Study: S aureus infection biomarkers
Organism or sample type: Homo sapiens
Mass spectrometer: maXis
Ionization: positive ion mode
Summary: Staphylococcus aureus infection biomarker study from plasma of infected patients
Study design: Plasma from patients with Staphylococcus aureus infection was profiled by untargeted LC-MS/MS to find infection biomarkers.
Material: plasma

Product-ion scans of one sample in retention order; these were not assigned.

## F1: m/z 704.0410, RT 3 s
large (above 20% of base peak): [644.007]
medium (5-20%): [602.032	643.933	645.007	646.046]

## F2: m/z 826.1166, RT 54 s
large (above 20% of base peak): [188.070	622.030]
medium (5-20%): [189.072	205.098	623.034]
small (below 5%): [146.061	159.089	203.053	621.916	644.010]

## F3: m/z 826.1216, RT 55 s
large (above 20% of base peak): [188.071	622.036]
medium (5-20%): [146.061	205.094	540.009	623.031]
small (below 5%): [189.076	206.100	644.004	644.040]

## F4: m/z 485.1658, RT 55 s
large (above 20% of base peak): [266.092	309.134]
medium (5-20%): [209.074	221.073	267.089	281.135	310.141	485.161]

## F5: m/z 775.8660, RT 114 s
large (above 20% of base peak): [374.983	400.961	510.865	524.880	528.875	634.781	652.791	656.788	725.843	729.837]

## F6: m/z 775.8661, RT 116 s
large (above 20% of base peak): [374.985	451.830	455.820	510.865	524.879	528.877	634.781	652.795	656.789	725.844]

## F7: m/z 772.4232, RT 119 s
large (above 20% of base peak): [374.984	510.864	524.879	528.879	579.741	601.926	634.778	652.792	656.791	725.844]

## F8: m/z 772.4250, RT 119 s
large (above 20% of base peak): [374.983	510.865	524.878	528.877	601.925	634.782	652.793	656.786	725.842	729.846]

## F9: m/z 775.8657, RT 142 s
large (above 20% of base peak): [374.983	510.866	524.880	528.876	601.927	634.784	652.793	656.787	725.848	729.842]

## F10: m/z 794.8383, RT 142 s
large (above 20% of base peak): [528.872	652.794]
medium (5-20%): [456.929	584.831	602.843	634.796	653.791	656.793	725.848	743.856]

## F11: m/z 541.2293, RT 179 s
large (above 20% of base peak): [365.196	366.200]
medium (5-20%): [295.153	541.230]
small (below 5%): [209.073	235.087	252.111	296.155	367.204]

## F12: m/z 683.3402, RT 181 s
large (above 20% of base peak): [121.029	126.054	138.055	144.065	167.034	186.075	197.045	204.088	274.092	308.175]

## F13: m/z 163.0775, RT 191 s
large (above 20% of base peak): [87.092	89.040	90.049	118.055	127.046	137.039	140.051	142.042	152.048	153.043]

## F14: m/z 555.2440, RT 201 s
large (above 20% of base peak): [379.212	380.214	555.244]
medium (5-20%): [209.070	295.154]
small (below 5%): [252.111	296.158	381.219]

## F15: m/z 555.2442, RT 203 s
large (above 20% of base peak): [295.155	379.211	380.215	555.248]
medium (5-20%): [296.154]
small (below 5%): [129.101	209.073	252.114	293.124	381.214]

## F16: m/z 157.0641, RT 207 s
large (above 20% of base peak): [103.054	118.042	123.992	128.049	137.037	138.037	140.049	141.045]

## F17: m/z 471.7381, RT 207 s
large (above 20% of base peak): [110.071	159.093	169.074	195.086	296.150	306.118	324.145]
medium (5-20%): [86.099	297.152	435.178]

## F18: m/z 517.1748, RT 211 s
large (above 20% of base peak): [189.082	203.066	207.091	255.083	256.087]
medium (5-20%): [159.081	171.070	208.092	280.096	323.130]

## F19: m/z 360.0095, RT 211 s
large (above 20% of base peak): [159.075	203.066]
medium (5-20%): [160.074	189.038	207.054	221.073	233.073	251.078	277.091	347.135]

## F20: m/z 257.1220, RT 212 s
large (above 20% of base peak): [161.047	171.067	179.060	189.079	191.023	207.090	209.032]
medium (5-20%): [143.036	153.058	173.011]

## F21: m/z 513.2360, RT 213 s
large (above 20% of base peak): [153.058	171.069	189.081	207.091	285.175	303.184]
medium (5-20%): [190.084	209.095	251.082	286.173]

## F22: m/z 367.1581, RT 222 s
large (above 20% of base peak): [192.068	239.064	282.102	367.159]
medium (5-20%): [112.077	193.072	195.098	240.065	265.078	281.074]

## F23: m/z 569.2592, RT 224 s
large (above 20% of base peak): [393.227	394.229	569.258]
medium (5-20%): [252.112	295.154]
small (below 5%): [209.071	359.070	376.082	395.235	471.186]

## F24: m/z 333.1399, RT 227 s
large (above 20% of base peak): [227.117	245.047	255.112]
medium (5-20%): [210.081	212.096	227.079	240.090	241.097	247.041	256.116]

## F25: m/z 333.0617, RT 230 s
large (above 20% of base peak): [213.101	226.073	241.097	283.106]
medium (5-20%): [212.092	227.118	229.097	240.089	242.102	255.113]

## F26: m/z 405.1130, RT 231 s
large (above 20% of base peak): [273.995	287.030	288.034	289.023	290.015	291.018	300.034	305.037	306.044	343.054]

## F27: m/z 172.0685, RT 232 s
large (above 20% of base peak): [100.099	164.049	165.055	166.065	168.067]
medium (5-20%): [139.054	140.051	154.061]

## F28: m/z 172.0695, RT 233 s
large (above 20% of base peak): [164.049	165.055	166.063]
medium (5-20%): [134.030	167.069	170.059]

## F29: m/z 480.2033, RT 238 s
large (above 20% of base peak): [135.079	209.117]
medium (5-20%): [107.049	136.084	171.081	173.096	207.084	210.126	223.077	251.122]

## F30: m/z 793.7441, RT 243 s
large (above 20% of base peak): [183.148	211.141	213.086	284.123	339.202	443.139	514.177	763.926]
medium (5-20%): [203.064	764.430]

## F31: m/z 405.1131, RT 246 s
large (above 20% of base peak): [348.056	350.053]
medium (5-20%): [226.031	269.070	284.059	305.016	349.058	374.071	405.111]
small (below 5%): [271.068]

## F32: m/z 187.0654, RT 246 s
large (above 20% of base peak): [108.002	124.975	152.009	164.047	165.044	179.058	182.993]
medium (5-20%): [99.089	101.102]

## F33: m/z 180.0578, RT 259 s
large (above 20% of base peak): [164.050]
medium (5-20%): [125.040	134.029	139.059	165.053	166.056	177.059	178.055	180.060]

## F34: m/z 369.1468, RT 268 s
large (above 20% of base peak): [273.027	301.046	316.068]
medium (5-20%): [226.035	229.075	238.038	272.997	316.033	327.057	342.076]

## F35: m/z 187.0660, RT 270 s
large (above 20% of base peak): [101.106	164.049	179.061]
medium (5-20%): [103.023	140.049	143.062	146.010	165.046]

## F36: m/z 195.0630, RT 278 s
large (above 20% of base peak): [164.049	179.060	191.060	192.066]
medium (5-20%): [140.044	193.074]

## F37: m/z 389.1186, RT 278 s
large (above 20% of base peak): [226.028	261.022	273.024	275.022	287.029	289.044	290.049	291.042	302.050]
medium (5-20%): [274.025]

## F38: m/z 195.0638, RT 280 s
large (above 20% of base peak): [140.047	164.049	179.061	191.059	192.069	193.077]
medium (5-20%): [107.049	135.042]

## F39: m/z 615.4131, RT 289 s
large (above 20% of base peak): [237.101	363.204]
medium (5-20%): [201.079	219.090	235.083	238.102	345.193	361.185	364.207]
small (below 5%): [327.186]

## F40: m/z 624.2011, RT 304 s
large (above 20% of base peak): [622.029]
medium (5-20%): [477.989	540.007]
small (below 5%): [393.970	413.978	415.972	455.987	475.993	558.016]

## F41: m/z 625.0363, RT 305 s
large (above 20% of base peak): [622.029	623.032]
medium (5-20%): [477.989	540.007	558.016]
small (below 5%): [393.973	415.969	455.990	475.991	541.008]

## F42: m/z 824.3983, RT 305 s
large (above 20% of base peak): [120.079	159.091	207.111	235.107]
medium (5-20%): [110.071	129.101	159.070	186.123	187.076	208.114]

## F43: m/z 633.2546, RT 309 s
large (above 20% of base peak): [255.113	299.137	301.114	633.261]
medium (5-20%): [133.085	239.114	241.099	283.109	300.141	317.108]

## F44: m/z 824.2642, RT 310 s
large (above 20% of base peak): [120.079	129.104	207.112	235.106]
medium (5-20%): [110.071	130.064	136.075	159.089	208.114	310.174]

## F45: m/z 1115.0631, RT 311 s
large (above 20% of base peak): [120.081	129.102	136.074	230.114	358.175	462.220	575.303	761.407	874.489	875.494]

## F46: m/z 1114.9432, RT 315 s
large (above 20% of base peak): [120.080	129.102	136.076	230.113	358.171	462.222	469.202	575.296	761.405	874.484]

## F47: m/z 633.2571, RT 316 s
large (above 20% of base peak): [299.139	300.144	633.254]
medium (5-20%): [205.096	255.113	286.130	301.121	327.137	427.149	429.166]

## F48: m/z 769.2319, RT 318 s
large (above 20% of base peak): [120.081	129.102	159.092	207.114	208.119	235.109]
medium (5-20%): [130.064	132.080	136.075	162.089]

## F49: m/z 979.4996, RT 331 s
large (above 20% of base peak): [120.079	129.102	136.075	147.075	216.099	248.126	270.147	398.201	416.212	440.212]

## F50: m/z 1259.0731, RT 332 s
large (above 20% of base peak): [248.124	416.213	417.217]
medium (5-20%): [120.080	136.075	147.076	169.096	270.144	398.196	440.214]

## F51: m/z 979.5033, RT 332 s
large (above 20% of base peak): [120.081	129.103	136.075	147.076	216.098	248.124	270.145	416.213	440.215]
medium (5-20%): [230.113]

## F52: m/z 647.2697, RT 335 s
large (above 20% of base peak): [299.139]
medium (5-20%): [190.086	205.097	255.107	300.141	301.117	327.133	441.160	443.183	647.269]

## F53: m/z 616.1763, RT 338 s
large (above 20% of base peak): [557.161	616.178]
medium (5-20%): [112.086	188.961	243.231	449.265	450.264	557.045	558.166	614.180]

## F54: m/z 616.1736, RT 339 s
large (above 20% of base peak): [557.163	558.170	616.175]
medium (5-20%): [313.149]
small (below 5%): [206.126	206.971	222.084	513.230	557.035	614.184]

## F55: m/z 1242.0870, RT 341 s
large (above 20% of base peak): [248.124	270.146	288.155	416.216	440.216]
medium (5-20%): [169.096	230.114	289.156	422.205	622.037]

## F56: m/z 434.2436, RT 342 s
large (above 20% of base peak): [180.102	309.159]
medium (5-20%): [119.084	130.064	135.081	181.106	194.116	277.136	310.163]
small (below 5%): [107.083]

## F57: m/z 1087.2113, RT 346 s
large (above 20% of base peak): [120.079	136.075	169.097	270.142	288.156	416.212	440.213]
medium (5-20%): [216.093	230.114	276.132]

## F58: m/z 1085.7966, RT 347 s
large (above 20% of base peak): [120.081	136.075	169.096	216.097	248.126	270.142	288.154	289.156	416.212	440.219]

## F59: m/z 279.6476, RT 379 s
large (above 20% of base peak): [104.107	124.999	184.073	190.963	216.979]
medium (5-20%): [112.990	136.931	162.945	198.968	228.978]

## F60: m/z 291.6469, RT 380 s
large (above 20% of base peak): [104.105	184.073	190.964	198.968	216.979]
medium (5-20%): [125.000	162.946	172.952	180.957	228.979]
